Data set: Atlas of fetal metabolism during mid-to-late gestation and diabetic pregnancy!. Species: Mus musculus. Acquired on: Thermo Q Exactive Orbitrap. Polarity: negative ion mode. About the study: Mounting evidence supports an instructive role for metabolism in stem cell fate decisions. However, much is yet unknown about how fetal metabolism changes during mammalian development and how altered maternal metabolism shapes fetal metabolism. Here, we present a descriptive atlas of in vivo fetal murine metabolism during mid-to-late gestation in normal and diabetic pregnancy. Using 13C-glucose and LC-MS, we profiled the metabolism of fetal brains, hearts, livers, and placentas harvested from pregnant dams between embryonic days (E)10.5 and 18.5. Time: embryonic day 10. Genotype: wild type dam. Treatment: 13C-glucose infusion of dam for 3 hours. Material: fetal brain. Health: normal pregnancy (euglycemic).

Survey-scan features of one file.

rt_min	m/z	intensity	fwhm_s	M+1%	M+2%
4.25	90.0263	8.7e6	36	0	3
4.25	135.0649	1.6e6	32	5	-
4.25	187.0408	1.5e6	29	-	-
4.25	190.0508	9.6e5	29	14	6
4.25	188.0441	3.6e5	29	-	-
4.25	186.0443	3.5e5	29	-	-
4.36	89.0143	7.5e5	23	-	-
4.36	89.0011	7.5e5	22	12	8
4.36	89.0331	7.4e5	13	13	53
4.36	360.0706	3.8e5	39	20	9
4.42	89.0458	6.8e5	23	13	8
4.42	89.0260	3.3e5	29	-	-
4.47	89.0454	6.9e5	39	13	8
4.47	172.9567	3.6e5	42	-	-
4.47	89.0000	3.6e5	23	-	-
4.53	130.0859	6.2e6	39	-	-
4.53	193.0706	5.3e5	26	7	-
4.58	152.0010	1.8e6	20	4	4
4.64	128.0339	1.7e6	39	9	5
4.69	131.0893	3.9e5	39	6	-
4.74	235.9527	3.8e5	35	-	-
4.80	146.9646	8.3e5	19	-	-
4.90	178.0709	8.0e5	32	6	-
4.90	155.0085	7.6e5	32	10	2
4.90	116.0703	6.1e5	29	4	-
5.06	146.0446	4.8e6	29	6	50
5.06	139.0135	4.3e5	25	6	-
5.12	203.0815	8.3e5	26	-	-
5.17	254.0147	3.4e5	16	7	-
5.22	124.9900	3.9e5	25	-	-
5.33	410.1245	4.0e5	38	-	-
5.33	198.9613	3.6e5	22	-	-
5.38	199.0365	4.0e7	35	5	1
5.38	399.0815	1.3e7	22	12	3
5.38	421.0636	6.3e5	28	11	3
5.38	407.0673	3.8e5	25	12	12
5.38	303.0107	3.7e5	35	-	-
5.49	391.0639	2.8e6	25	13	3
5.49	163.0599	4.3e5	31	7	-
5.54	383.0459	6.1e5	19	13	4
5.54	221.0186	5.1e5	41	5	-
5.59	191.0186	8.3e6	34	7	1
5.59	129.0179	3.4e6	37	5	-
5.64	116.0703	4.4e6	25	5	-
5.64	294.9927	4.8e5	40	5	4
5.70	373.0020	1.0e6	51	11	5
5.70	433.1217	3.7e5	22	18	7
5.75	152.9945	6.7e5	31	4	-
5.80	187.0964	5.0e5	34	9	-
5.96	114.0547	5.2e6	28	6	1
6.11	180.0655	2.1e6	25	9	-
6.27	222.0974	1.2e6	22	9	1
6.27	101.0230	8.4e5	29	5	-
6.32	94.9792	2.1e6	226	-	-
6.32	179.0550	5.0e5	35	7	-
6.38	116.0339	9.1e5	23	3	-
6.38	173.0919	7.3e5	23	7	-
6.38	172.9567	6.9e5	48	-	-
6.38	136.0319	3.9e5	46	11	24
6.48	287.0515	7.8e5	29	13	3
6.54	96.9684	1.1e6	10	-	-
6.59	272.0538	1.3e6	23	9	34
6.59	98.9654	1.2e6	10	-	-
6.65	254.8814	5.0e5	13	-	-
6.65	252.8835	5.0e5	13	-	-
6.65	173.0808	4.8e5	17	9	-
6.71	135.0285	9.2e6	17	-	-
6.71	208.9337	4.9e6	17	-	-
6.71	210.9307	1.9e6	17	-	-
6.71	167.0198	1.8e6	13	6	-
6.71	286.9114	7.9e5	17	-	-
6.71	163.0236	6.6e5	30	6	-
6.71	197.8069	5.7e5	17	-	-
6.71	80.9154	4.5e5	16	-	-
6.71	78.9175	4.4e5	16	-	-
6.71	288.9084	3.3e5	17	-	-
6.76	217.0476	4.0e6	16	9	32
6.76	245.0425	1.3e6	23	10	7
6.76	285.0449	4.9e5	13	-	-
6.76	209.9332	4.7e5	17	-	-
6.76	195.8098	4.2e5	17	-	-
6.76	223.0676	3.8e5	16	-	-
6.76	239.0029	3.4e5	13	-	-
6.76	181.0707	3.4e5	23	11	-
6.82	98.9654	1.0e7	16	-	-
6.82	246.0565	1.5e6	33	8	42
6.82	157.0354	1.5e6	13	4	-
6.82	330.9182	1.3e6	20	23	41
6.82	92.9266	1.2e6	33	-	-
6.82	130.8879	1.0e6	23	10	35
6.82	312.9077	9.4e5	20	27	42
6.82	94.9237	9.2e5	33	-	-
6.87	128.8908	8.8e5	23	12	-
6.92	252.9409	5.7e5	26	-	-
6.92	198.9532	4.0e5	23	-	-
7.03	96.9683	3.7e7	29	1	37
7.03	72.9417	1.0e6	16	-	-
7.03	70.9447	5.6e5	16	-	-
7.08	96.9683	3.7e7	23	1	37
7.08	118.0496	2.0e7	16	4	-
7.08	133.0507	1.5e6	23	-	-
7.08	288.1196	5.0e5	20	14	-
7.08	154.0263	5.0e5	19	-	-
7.08	117.0179	3.6e5	26	-	-
7.14	195.0499	4.9e7	16	7	1
7.14	292.0717	6.5e6	16	8	34
7.14	130.0608	5.1e6	26	4	-
7.14	166.0376	2.9e6	13	-	-
7.14	242.0791	2.1e6	16	8	-
7.14	299.0240	1.4e6	16	-	-
7.14	381.0712	1.1e6	16	13	-
7.14	168.0347	1.0e6	13	-	-
7.14	115.0023	9.1e5	39	4	-
7.14	275.0535	9.1e5	23	10	32
7.14	166.0264	5.5e5	13	-	-
7.14	298.0277	4.2e5	13	-	-
7.14	96.9792	3.9e5	35	-	-
7.14	96.9932	3.8e5	33	-	-
7.19	215.0319	8.0e6	16	22	33
7.19	221.0520	3.2e6	16	-	-
7.19	154.0609	2.1e6	10	6	-
7.19	223.0491	1.0e6	16	-	-
7.19	165.0392	8.0e5	19	-	-
7.19	218.0418	7.1e5	16	-	-
7.19	159.0650	4.3e5	16	-	-
7.19	330.0758	3.8e5	19	-	-
7.19	219.0357	3.4e5	16	-	-
7.19	195.1234	3.4e5	16	-	-
7.25	318.0951	3.1e6	19	10	2
7.25	171.0052	1.7e6	19	3	13
7.25	381.1093	8.3e5	16	-	-
7.25	160.8407	3.7e5	19	-	-
7.25	162.8378	3.7e5	19	-	-
7.30	226.9955	1.6e6	29	6	33
7.30	197.8069	1.3e6	16	-	-
7.30	195.8098	9.4e5	19	-	-
7.30	199.8039	5.8e5	16	-	-
7.30	124.0201	5.2e5	13	-	-
7.30	134.8932	4.4e5	19	-	-
7.35	88.0390	3.6e6	22	5	-
7.35	123.9904	9.4e5	13	-	-
7.35	124.0006	4.7e5	16	-	-
7.35	91.0490	3.6e5	22	-	-
7.40	249.0213	8.2e6	22	4	9
7.40	124.0207	1.1e6	13	-	-
7.40	124.0422	9.6e5	25	-	-
7.40	123.9920	6.4e5	22	-	-
7.46	124.0059	9.5e7	25	0	5
7.46	125.0093	2.0e6	25	-	-
7.46	499.0501	7.6e5	25	12	18
7.46	125.0054	6.4e5	25	-	-
7.46	79.9555	6.0e5	16	-	-
7.46	624.0645	3.8e5	22	15	27
7.51	346.0548	1.2e6	19	19	9
7.51	124.0099	5.0e5	25	11	-
7.51	270.0760	4.5e5	22	13	8
7.51	123.9708	3.5e5	19	-	-
7.57	145.0605	1.1e7	22	9	7
7.57	662.1004	1.5e6	22	31	14
7.57	108.0110	7.7e5	19	-	-
7.62	175.0236	7.7e6	25	6	1
7.62	165.0181	4.4e6	22	8	1
7.62	131.0448	3.3e6	22	5	-
7.62	174.0158	2.0e6	29	9	1
7.62	121.0281	9.6e5	53	-	-
7.62	300.0388	8.0e5	19	9	5
7.67	271.0035	8.0e5	22	4	8
7.72	218.0660	7.3e5	19	18	17
7.72	297.9719	3.4e5	41	-	-
7.77	431.0900	1.7e6	16	13	8
7.83	146.0445	1.1e7	9	-	-
7.83	166.0531	9.8e5	108	-	-
7.83	104.0339	7.7e5	12	-	-
7.88	306.0759	8.9e6	22	10	4
7.88	188.0553	1.8e6	19	9	6
7.88	286.0596	1.1e6	19	28	15
7.88	231.0614	9.3e5	19	10	6
7.88	292.0797	4.4e5	19	-	-
7.93	214.0477	3.7e6	19	5	1
7.93	261.0722	1.1e6	19	17	16
7.98	200.0553	4.9e5	19	22	24
7.98	145.9985	4.5e5	22	19	22
8.03	146.0445	6.2e7	19	19	22
8.03	244.0584	1.4e7	22	6	1
8.03	96.9682	9.2e6	13	-	-
8.03	182.0576	3.1e6	19	5	-
8.03	128.0339	2.5e6	22	15	18
8.03	102.0546	1.3e6	19	-	-
8.03	329.1111	1.1e6	19	23	24
8.03	150.0579	7.5e5	19	11	-
8.03	78.9576	6.5e5	22	-	-
8.03	122.9839	6.1e5	22	-	-
8.03	110.9838	5.5e5	22	-	-
8.03	103.0580	3.7e5	19	-	-
8.08	134.0458	6.7e5	25	12	-
8.08	146.0919	5.9e5	19	19	22
8.08	146.0380	4.4e5	16	-	-
8.08	145.9962	3.3e5	13	-	-
8.14	96.9682	8.7e6	22	-	-
8.14	160.0602	3.9e6	13	6	1
8.19	174.0396	2.0e7	19	9	5
8.19	130.0496	4.0e5	19	7	42
8.24	132.0288	1.7e7	19	-	-
8.24	133.0322	3.2e6	19	4	15
8.24	134.0355	2.4e6	19	11	1
8.29	161.0443	9.4e5	19	7	-
8.29	159.0286	9.3e5	19	6	-
8.40	171.0052	1.0e6	19	9	-
8.40	274.1040	3.5e5	16	14	8
8.45	129.0180	3.6e6	32	5	1
8.45	111.0074	3.7e5	32	6	-
8.51	191.0186	8.9e6	32	7	1
8.51	209.0294	4.2e6	26	6	5
8.51	383.0460	1.0e6	16	14	4
8.51	87.0074	5.0e5	32	5	-
8.56	147.0286	5.9e6	32	6	3
8.56	210.0277	5.9e6	16	4	1
8.56	606.0729	3.2e6	16	33	25
8.56	401.0563	1.9e6	16	14	4
8.56	419.0670	1.3e6	16	14	33
8.56	166.0134	5.3e5	26	7	-
8.56	609.0828	5.3e5	16	53	-
8.56	192.0169	4.4e5	16	23	-
8.56	302.5329	4.2e5	16	31	-
8.56	612.0929	3.9e5	16	36	28
8.62	426.0213	9.5e5	19	18	11
8.62	175.0236	5.5e5	19	-	-
8.67	117.0180	2.3e6	16	13	10
8.78	145.0129	6.8e6	16	19	21
8.78	140.0104	3.8e6	16	2	-
8.78	101.0230	1.4e6	16	-	-
8.78	102.0264	4.1e5	16	-	-
8.83	288.9962	7.5e5	13	-	-
8.83	307.0066	6.8e5	10	-	-
8.83	161.0078	4.3e5	16	-	-
8.89	237.9880	8.4e5	19	-	-
8.94	96.9571	1.9e6	16	-	-
8.94	96.9427	1.9e6	10	-	-
8.94	194.8747	1.3e6	19	-	-
8.94	194.9730	1.2e6	16	-	-
8.94	96.9940	1.0e6	30	-	-
8.94	292.8683	5.0e5	16	-	-
8.94	292.9738	4.1e5	16	-	-
8.94	176.9091	3.8e5	16	-	-
8.94	176.8737	3.5e5	19	-	-
8.99	194.9453	1.7e8	19	0	2
8.99	96.9681	1.7e8	23	0	1
8.99	292.9229	7.2e7	19	1	2
8.99	176.9347	4.4e7	19	0	1
8.99	78.9576	1.5e7	23	-	-
8.99	390.8995	1.2e7	23	1	4
8.99	488.8759	2.7e6	30	-	-
8.99	158.9241	1.7e6	16	-	-
8.99	414.8449	7.6e5	37	-	-
8.99	314.9047	4.3e5	84	-	-
8.99	103.0022	4.0e5	19	-	-
8.99	684.8295	3.7e5	30	-	-
9.04	96.9782	2.2e6	13	-	-
9.04	96.9423	1.8e6	23	-	-
9.04	194.9761	1.5e6	17	-	-
9.04	194.8712	1.2e6	19	-	-
9.04	96.9437	1.1e6	16	-	-
9.04	586.8527	9.1e5	30	-	-
9.04	179.0549	7.7e5	23	-	-
9.04	194.9183	6.4e5	17	-	-
9.04	216.9274	5.0e5	84	-	-
9.04	194.9826	4.7e5	19	-	-
9.04	194.9529	4.7e5	23	-	-
9.04	292.9365	4.4e5	23	-	-
9.04	176.9594	4.2e5	23	-	-
9.04	96.9539	4.2e5	16	-	-
9.04	292.7863	4.1e5	19	-	-
9.04	176.8707	3.4e5	19	-	-
9.10	96.9935	1.3e6	27	-	-
9.10	195.0195	8.0e5	23	-	-
9.16	134.0162	4.0e6	14	6	14
9.16	115.0022	1.2e6	14	15	13
9.16	230.9903	9.1e5	21	19	13
9.16	96.9719	5.6e5	30	-	-
9.16	96.9595	5.6e5	20	-	-
9.22	133.0129	2.0e7	21	-	-
9.22	135.0196	3.1e6	21	18	2
9.22	512.8212	2.6e6	37	5	5
9.22	445.0520	3.8e5	21	18	-
9.28	96.9682	4.9e7	18	-	-
9.28	168.9895	2.2e6	18	11	11
9.28	266.9671	1.5e6	18	14	8
9.28	610.7981	1.4e6	37	6	7
9.28	171.9996	6.3e5	18	-	-
9.28	364.9436	4.5e5	18	-	-
9.28	269.9773	4.4e5	18	-	-
9.33	165.0181	1.3e6	21	8	-
9.33	510.8592	4.4e5	24	-	-
9.39	412.8813	7.6e5	50	-	-
9.45	304.9908	8.1e5	24	7	-
9.50	207.0137	4.7e6	27	5	1
9.50	135.0285	4.7e6	34	4	1
9.50	78.9576	1.6e6	13	-	-
9.50	565.0463	8.5e5	20	50	-
9.50	567.0528	3.7e5	20	-	-
9.50	152.9850	3.6e5	24	-	-
9.50	571.0664	3.5e5	20	32	19
9.56	195.9910	5.3e5	20	-	-
9.56	334.8789	5.0e5	48	6	-
9.56	183.0035	4.4e5	20	7	-
9.62	505.9870	2.8e6	23	21	11
9.62	527.9561	6.5e5	27	34	16
9.62	402.9940	4.3e5	20	30	20
9.62	263.4748	4.0e5	23	33	-
9.73	175.0349	1.2e6	20	-	-
9.73	176.0383	3.7e5	20	-	-
9.73	132.0289	3.5e5	20	17	12
9.79	96.9682	8.1e6	27	-	-
9.79	259.0219	5.2e5	20	28	18
9.84	254.9127	8.3e5	47	-	-
9.84	184.9844	4.0e5	27	11	7
9.95	401.0596	1.3e6	17	12	4
9.95	303.0828	9.6e5	17	12	3
10.01	174.9458	4.8e5	41	-	-
10.13	88.9866	4.3e5	10	-	-
10.24	611.1433	3.0e6	17	26	9
10.24	305.0682	7.0e5	17	22	-
10.24	709.1197	3.9e5	17	29	13
10.30	96.9682	3.7e6	73	-	-
10.35	186.9638	6.4e5	17	3	-
10.35	166.9739	4.0e5	14	13	-
10.41	88.9866	4.3e6	14	2	1
10.41	264.9420	3.9e5	17	12	8
10.47	138.9693	1.5e6	21	2	-
10.47	194.9354	9.6e5	31	-	-
10.53	194.9265	1.7e7	14	0	9
10.53	96.9587	1.0e7	17	0	5
10.53	216.9087	7.7e5	14	-	-
10.58	174.9363	5.4e5	28	-	-
10.64	482.9601	7.2e5	21	30	23
10.70	173.0080	3.1e6	17	21	21
10.70	129.0180	9.9e5	17	-	-
10.70	270.9249	3.7e5	24	-	-
10.87	175.0237	6.2e5	17	6	-
10.93	174.9459	3.8e5	63	-	-
11.05	304.0781	7.4e5	18	12	-
11.17	191.0187	2.1e6	42	22	20
11.17	304.0604	7.9e5	18	11	4
11.22	117.0180	9.6e5	18	4	-
11.22	161.0080	3.4e5	18	5	-
11.58	129.0180	4.0e5	21	5	-
11.93	172.9568	7.2e5	241	-	-
11.99	194.9049	1.3e6	51	-	-
11.99	116.9272	1.1e6	24	-	-
12.04	145.0970	4.5e6	17	6	-
12.04	166.0532	8.3e5	186	-	-
12.04	319.0627	6.0e5	24	-	-
12.04	265.0566	4.0e5	24	7	-
12.10	237.1238	3.6e5	315	12	-
12.39	320.0618	4.2e6	17	13	4
12.39	302.0512	7.9e5	17	14	4
12.55	173.1033	2.7e6	27	7	-
12.78	94.9793	1.2e6	31	-	-
13.24	94.9793	1.2e6	18	-	-
13.83	238.8911	6.6e5	28	-	-
14.13	318.8574	4.7e5	25	-	-
15.08	166.0532	8.3e5	204	-	-
15.19	94.9916	3.7e5	113	-	-
15.66	94.9917	4.1e5	27	-	-
15.66	122.9662	3.3e5	56	-	-
16.28	96.9868	9.1e5	10	-	-
16.34	122.9507	9.8e5	23	-	-
16.34	188.9635	4.7e5	32	-	-
16.34	122.9604	4.1e5	38	-	-
16.40	122.9835	5.5e5	19	-	-
16.45	122.9297	1.3e6	28	-	-
16.45	82.9732	9.6e5	16	-	-
16.45	100.9729	7.4e5	26	-	-
16.45	250.9393	3.3e5	31	-	-
16.50	162.9588	3.1e7	19	1	1
16.50	171.9592	9.5e6	35	3	-
16.50	277.9241	5.3e6	28	4	-
16.50	145.9822	3.0e6	41	-	-
16.50	237.9314	2.5e6	31	-	-
16.50	96.9868	1.8e6	16	-	-
16.50	246.9418	1.7e6	31	-	-
16.50	80.0104	1.6e6	45	-	-
16.50	188.8697	1.2e6	28	-	-
16.50	228.8398	1.2e6	31	-	-
16.50	652.7879	1.1e6	25	-	-
16.50	123.0031	1.1e6	22	-	-
16.50	189.0088	1.1e6	19	-	-
16.50	228.8938	1.0e6	25	-	-
16.50	122.9799	1.0e6	15	-	-
16.50	359.8908	9.8e5	28	-	-
16.50	229.0245	9.3e5	31	-	-
16.50	100.9576	8.6e5	28	-	-
16.50	228.9429	8.3e5	31	-	-
16.50	122.9708	7.1e5	38	-	-
16.50	101.0116	7.1e5	54	-	-
16.50	122.9615	7.0e5	41	-	-
16.50	100.9943	6.8e5	15	-	-
16.50	294.7685	6.3e5	22	-	-
16.50	449.8596	6.1e5	25	-	-
16.50	399.8829	5.6e5	25	-	-
